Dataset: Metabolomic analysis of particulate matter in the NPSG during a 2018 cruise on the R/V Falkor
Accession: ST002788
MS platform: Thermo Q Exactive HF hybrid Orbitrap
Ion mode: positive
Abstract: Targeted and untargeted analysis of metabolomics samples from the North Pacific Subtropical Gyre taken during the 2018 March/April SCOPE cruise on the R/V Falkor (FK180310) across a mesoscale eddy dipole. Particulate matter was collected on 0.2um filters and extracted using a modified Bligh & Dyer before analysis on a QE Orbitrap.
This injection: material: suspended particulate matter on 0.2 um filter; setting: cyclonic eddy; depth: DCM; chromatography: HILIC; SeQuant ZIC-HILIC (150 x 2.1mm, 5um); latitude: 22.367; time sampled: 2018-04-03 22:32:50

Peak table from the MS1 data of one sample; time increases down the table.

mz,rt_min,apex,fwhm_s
259.118,2.74,6.0e4,10
278.196,2.74,5.3e4,16
339.142,2.76,7.0e4,78
173.117,2.76,5.2e4,7
323.147,2.78,5.2e4,14
184.097,2.79,6.8e4,10
281.174,2.79,6.5e4,58
466.265,2.79,5.3e4,7
315.142,2.81,6.5e4,23
119.090,2.81,6.2e4,61
161.132,2.81,5.2e4,20
427.231,2.81,4.8e4,5
116.118,2.82,1.2e5,112
295.115,2.82,5.9e4,7
274.910,2.84,6.3e4,27
288.217,2.84,5.6e4,16
478.302,2.84,5.3e4,9
443.226,2.84,5.2e4,7
363.221,2.85,6.3e4,37
319.195,2.87,7.4e4,108
355.174,2.87,7.3e4,60
235.132,2.87,7.2e4,57
464.286,2.87,6.8e4,17
268.154,2.87,6.7e4,35
369.227,2.87,6.0e4,9
239.089,2.87,4.9e4,11
142.123,2.88,1.2e5,75
128.071,2.88,9.7e4,189
124.112,2.88,9.1e4,48
103.087,2.88,6.2e4,11
336.238,2.88,5.3e4,19
75.100,2.90,6.3e4,22
136.062,2.93,1.2e5,22
339.179,2.93,6.2e4,56
476.286,2.93,5.6e4,15
252.109,2.94,2.6e5,21
103.956,2.94,9.8e4,304
317.160,2.94,5.2e4,16
336.326,2.99,5.1e4,6
237.911,3.02,1.2e5,31
87.056,3.02,6.5e4,37
397.184,3.02,6.1e4,29
464.286,3.02,5.7e4,5
454.265,3.02,5.5e4,11
141.054,3.02,5.3e4,15
198.113,3.03,6.6e4,87
309.131,3.03,6.0e4,5
398.994,3.03,5.3e4,12
111.040,3.03,5.1e4,5
307.195,3.03,4.4e4,6
93.045,3.05,1.6e5,18
411.989,3.05,7.7e4,58
343.212,3.05,5.3e4,12
345.190,3.05,5.2e4,13
427.231,3.05,5.0e4,10
138.066,3.06,6.3e4,20
243.159,3.06,6.3e4,59
127.050,3.06,5.2e4,11
100.025,3.08,6.6e4,26
227.212,3.09,1.2e5,379
270.133,3.09,7.3e4,34
228.131,3.09,5.9e4,12
173.100,3.09,5.6e4,9
113.071,3.11,1.2e5,25
367.173,3.11,6.5e4,8
256.154,3.11,6.3e4,78
365.237,3.11,5.5e4,8
161.132,3.11,5.3e4,7
95.061,3.14,1.7e5,342
118.123,3.14,6.5e4,60
259.118,3.14,5.5e4,12
116.071,3.16,2.7e5,20
125.079,3.16,1.0e5,18
259.154,3.16,5.1e4,8
205.122,3.17,5.8e4,6
182.077,3.17,5.7e4,12
265.143,3.17,5.3e4,6
273.095,3.19,6.4e4,31
278.211,3.19,6.2e4,12
71.050,3.19,5.3e4,5
309.131,3.19,4.9e4,6
154.080,3.22,1.1e5,17
168.946,3.25,3.5e5,4
172.091,3.25,1.3e5,17
103.087,3.25,9.5e4,15
60.064,3.25,7.9e4,113
105.044,3.25,6.8e4,22
99.092,3.25,5.6e4,13
214.065,3.28,9.9e4,27
103.051,3.28,6.1e4,19
140.079,3.28,5.7e4,9
127.050,3.28,5.3e4,6
362.181,3.28,5.0e4,18
88.040,3.28,4.6e4,10
216.123,3.29,6.8e4,10
228.131,3.29,6.2e4,11
128.107,3.29,5.9e4,34
143.107,3.29,5.1e4,9
345.191,3.29,5.1e4,7
232.154,3.31,1.5e5,275
112.051,3.31,9.7e4,70
194.067,3.31,9.6e4,15
454.265,3.31,6.1e4,5
354.212,3.31,5.2e4,4
227.091,3.31,4.7e4,12
107.050,3.31,4.7e4,13
119.069,3.32,5.1e4,7
336.238,3.32,5.0e4,8
96.089,3.32,4.8e4,7
239.089,3.35,5.5e4,15
278.196,3.35,5.4e4,23
452.249,3.35,5.0e4,5
371.206,3.35,4.5e4,5
357.152,3.37,5.9e4,5
209.102,3.41,6.8e4,25
147.984,3.41,6.6e4,13
141.054,3.41,5.7e4,16
464.286,3.41,5.6e4,8
292.212,3.43,7.1e4,26
71.050,3.43,6.5e4,16
123.007,3.43,6.3e4,45
322.222,3.43,5.9e4,19
243.207,3.43,5.6e4,14
443.226,3.43,5.2e4,10
105.044,3.43,5.0e4,20
411.989,3.44,6.4e4,11
147.092,3.44,6.0e4,24
283.283,3.44,5.0e4,5
164.101,3.46,1.4e5,23
381.189,3.46,5.6e4,12
230.175,3.46,5.5e4,20
110.097,3.46,4.8e4,25
173.129,3.47,7.5e4,18
221.154,3.47,6.3e4,12
397.184,3.47,6.0e4,45
259.154,3.47,5.8e4,9
161.132,3.47,5.2e4,9
309.168,3.47,5.1e4,9
96.089,3.49,5.2e4,14
269.107,3.52,2.0e5,17
452.249,3.52,5.0e4,6
278.211,3.55,5.7e4,18
317.160,3.55,5.3e4,13
243.207,3.55,4.8e4,7
422.275,3.57,8.7e4,259
321.210,3.57,6.9e4,7
97.040,3.57,6.3e4,27
251.985,3.57,5.5e4,22
357.152,3.57,5.1e4,8
117.103,3.58,6.9e4,77
339.179,3.58,6.3e4,12
141.047,3.58,6.2e4,9
367.173,3.58,5.9e4,8
173.117,3.58,5.9e4,21
220.118,3.58,5.7e4,6
239.089,3.58,5.6e4,14
140.071,3.58,5.6e4,14
216.160,3.58,5.1e4,10
315.301,3.60,5.8e4,21
73.532,3.60,5.7e4,25
182.077,3.60,5.5e4,23
494.296,3.60,4.8e4,7
105.045,3.61,7.1e4,15
112.084,3.64,9.2e4,301
343.211,3.64,6.4e4,56
345.190,3.64,5.5e4,20
391.284,3.64,4.8e4,5
115.087,3.66,1.2e5,25
281.137,3.66,6.6e4,39
142.123,3.67,5.9e4,7
363.221,3.67,5.5e4,5
143.107,3.67,5.4e4,5
223.144,3.70,6.2e4,10
218.102,3.70,5.1e4,10
103.087,3.72,5.8e4,23
200.128,3.75,6.4e4,14
141.113,3.76,1.6e5,16
111.056,3.76,1.5e5,372
126.091,3.76,7.0e4,45
73.077,3.76,5.6e4,6
284.149,3.78,7.1e4,25
427.231,3.78,6.8e4,20
265.143,3.78,6.5e4,25
278.211,3.78,6.3e4,11
147.080,3.78,5.9e4,12
147.092,3.78,5.3e4,12
120.033,3.79,1.5e5,16
121.030,3.79,1.0e5,14
386.042,3.79,9.8e4,15
140.107,3.79,6.7e4,11
220.118,3.79,6.0e4,22
149.082,3.79,5.4e4,10
525.085,3.81,1.0e5,11
113.096,3.81,8.4e4,305
315.300,3.81,6.4e4,6
315.143,3.81,6.4e4,43
389.040,3.81,6.0e4,6
84.081,3.81,5.9e4,48
433.094,3.82,1.7e5,15
175.112,3.82,9.4e4,389
345.190,3.82,8.7e4,7
127.112,3.82,6.4e4,45
241.004,3.82,6.3e4,22
335.978,3.82,5.5e4,8
288.217,3.84,6.0e4,15
141.054,3.84,5.8e4,9
281.174,3.84,5.8e4,36
181.170,3.85,2.3e5,510
253.143,3.85,1.8e5,427
159.117,3.85,7.6e4,290
169.050,3.85,7.4e4,136
401.215,3.85,6.8e4,8
197.008,3.85,6.6e4,11
369.227,3.85,5.5e4,24
137.132,3.85,5.3e4,11
139.112,3.87,2.8e5,466
136.112,3.87,1.6e5,430
449.089,3.87,1.4e5,16
268.154,3.87,8.0e4,57
143.070,3.87,6.6e4,108
179.082,3.87,6.5e4,11
462.270,3.87,5.9e4,14
280.263,3.88,1.1e5,290
221.117,3.88,9.1e4,277
167.118,3.88,6.1e4,77
96.045,3.88,6.0e4,20
336.326,3.88,5.7e4,7
193.122,3.90,2.7e5,462
228.131,3.90,6.8e4,21
195.081,3.91,1.5e5,56
221.154,3.91,6.9e4,11
251.985,3.91,6.7e4,10
194.085,3.91,6.7e4,83
123.007,3.91,5.9e4,10
119.090,3.91,5.5e4,14
363.221,3.93,6.8e4,24
454.265,3.93,6.2e4,7
173.117,3.93,5.9e4,14
203.184,3.93,5.1e4,6
237.160,3.93,5.0e4,6
317.160,4.02,5.8e4,15
126.091,4.03,6.4e4,33
139.086,4.03,6.1e4,9
462.270,4.03,6.0e4,5
103.051,4.03,5.7e4,7
141.054,4.03,5.6e4,5
180.096,4.05,7.6e4,11
151.123,4.07,2.0e5,455
134.090,4.07,1.4e5,18
143.082,4.07,8.5e4,21
133.084,4.07,8.5e4,16
182.109,4.07,6.6e4,9
335.978,4.07,6.2e4,7
315.143,4.07,6.1e4,14
235.133,4.08,6.0e4,16
212.136,4.10,6.2e4,16
284.149,4.10,5.4e4,5
135.097,4.11,8.9e4,19
259.118,4.11,7.1e4,126
105.043,4.11,6.5e4,4
244.118,4.11,5.3e4,21
354.212,4.11,5.1e4,8
420.223,4.11,5.0e4,8
143.107,4.11,4.8e4,4
240.123,4.13,8.2e4,107
345.190,4.13,6.1e4,12
111.067,4.13,6.0e4,8
427.231,4.13,5.4e4,6
115.123,4.14,6.1e4,15
137.107,4.14,5.4e4,5
223.144,4.16,5.7e4,6
223.096,4.16,5.3e4,5
256.154,4.19,6.3e4,41
141.054,4.19,5.7e4,18
105.045,4.19,5.5e4,8
172.133,4.19,5.2e4,6
359.206,4.20,6.7e4,47
322.222,4.20,5.5e4,7
281.174,4.22,5.8e4,24
168.946,4.23,5.9e4,5
113.071,4.25,6.1e4,15
251.985,4.25,5.7e4,15
321.210,4.25,5.3e4,15
146.118,4.26,3.0e5,19
157.170,4.26,8.1e4,25
222.149,4.26,7.9e4,197
243.207,4.26,6.6e4,27
140.143,4.26,6.4e4,41
182.077,4.26,6.1e4,10
105.044,4.26,5.7e4,5
292.212,4.28,7.0e4,41
315.301,4.28,5.6e4,8
279.158,4.28,5.0e4,10
120.081,4.29,3.2e5,22
218.139,4.29,2.1e5,50
168.088,4.29,8.1e4,12
278.211,4.29,6.6e4,11
339.179,4.29,6.3e4,39
142.123,4.29,5.4e4,13
227.091,4.29,5.3e4,9
218.102,4.29,5.2e4,14
94.066,4.31,2.1e5,34
126.066,4.31,2.1e5,123
239.128,4.31,1.9e5,463
158.118,4.31,1.2e5,33
177.132,4.31,8.4e4,17
96.045,4.31,8.0e4,29
315.142,4.31,7.9e4,15
339.142,4.31,7.8e4,38
161.132,4.31,6.4e4,28
200.128,4.31,6.0e4,42
369.227,4.31,5.4e4,5
137.107,4.31,5.0e4,6
146.093,4.32,1.3e5,22
196.108,4.32,7.5e4,11
139.086,4.32,6.7e4,55
107.050,4.32,6.2e4,20
179.107,4.34,3.3e5,476
128.131,4.34,9.2e4,19
185.154,4.34,7.5e4,166
230.175,4.34,7.3e4,51
147.080,4.34,6.6e4,9
214.107,4.34,6.3e4,28
265.143,4.34,6.3e4,11
117.102,4.34,5.9e4,13
454.265,4.34,5.5e4,6
255.122,4.35,1.9e5,427
174.136,4.35,1.4e5,19
195.027,4.35,9.5e4,17
229.154,4.35,8.4e4,22
119.069,4.35,7.2e4,7
313.126,4.35,7.0e4,148
184.097,4.35,6.9e4,60
167.118,4.35,6.5e4,5
284.149,4.35,6.2e4,13
319.195,4.35,6.2e4,11
147.092,4.38,6.2e4,82
309.168,4.38,5.7e4,36
111.067,4.40,7.1e4,7
297.050,4.40,6.9e4,18
205.122,4.40,6.2e4,19
367.173,4.40,5.8e4,18
149.082,4.40,5.7e4,7
71.050,4.40,5.5e4,5
415.194,4.40,5.4e4,10
181.122,4.41,3.2e5,481
165.062,4.41,5.0e4,6
411.989,4.43,8.1e4,74
140.107,4.43,7.3e4,74
167.154,4.43,7.3e4,55
322.222,4.43,6.5e4,27
406.207,4.43,6.3e4,19
452.249,4.43,5.7e4,16
476.285,4.43,5.5e4,15
147.080,4.44,5.6e4,39
146.067,4.46,6.1e4,10
127.112,4.46,5.2e4,15
140.079,4.46,5.0e4,26
87.056,4.47,5.4e4,51
174.022,4.49,9.0e4,10
149.060,4.49,6.4e4,36
116.118,4.49,5.8e4,16
278.211,4.49,5.7e4,7
321.211,4.49,5.5e4,8
462.270,4.49,5.2e4,7
165.102,4.49,5.1e4,8
105.044,4.51,6.2e4,15
164.107,4.51,5.3e4,13
163.075,4.52,9.8e4,451
214.107,4.52,6.7e4,15
369.227,4.52,5.8e4,5
232.118,4.52,5.7e4,31
345.190,4.52,5.6e4,19
192.123,4.54,1.9e5,20
397.184,4.54,6.2e4,17
341.103,4.54,5.5e4,9
362.253,4.54,5.1e4,13
313.143,4.55,6.0e4,10
339.179,4.55,5.9e4,9
385.221,4.58,7.4e4,133
319.195,4.58,6.6e4,17
115.123,4.58,6.5e4,17
184.097,4.58,6.0e4,10
167.093,4.58,5.7e4,28
420.223,4.58,5.1e4,6
292.212,4.60,5.4e4,7
155.081,4.63,7.5e4,16
168.025,4.63,7.0e4,12
227.091,4.63,6.1e4,11
367.173,4.63,4.9e4,26
107.967,4.64,1.4e5,17
209.052,4.64,1.3e5,13
105.044,4.64,6.7e4,26
113.071,4.64,5.4e4,30
427.230,4.64,5.3e4,18
196.108,4.66,7.2e4,24
103.051,4.66,6.2e4,11
126.091,4.66,5.8e4,31
71.050,4.67,5.7e4,16
119.069,4.70,6.4e4,7
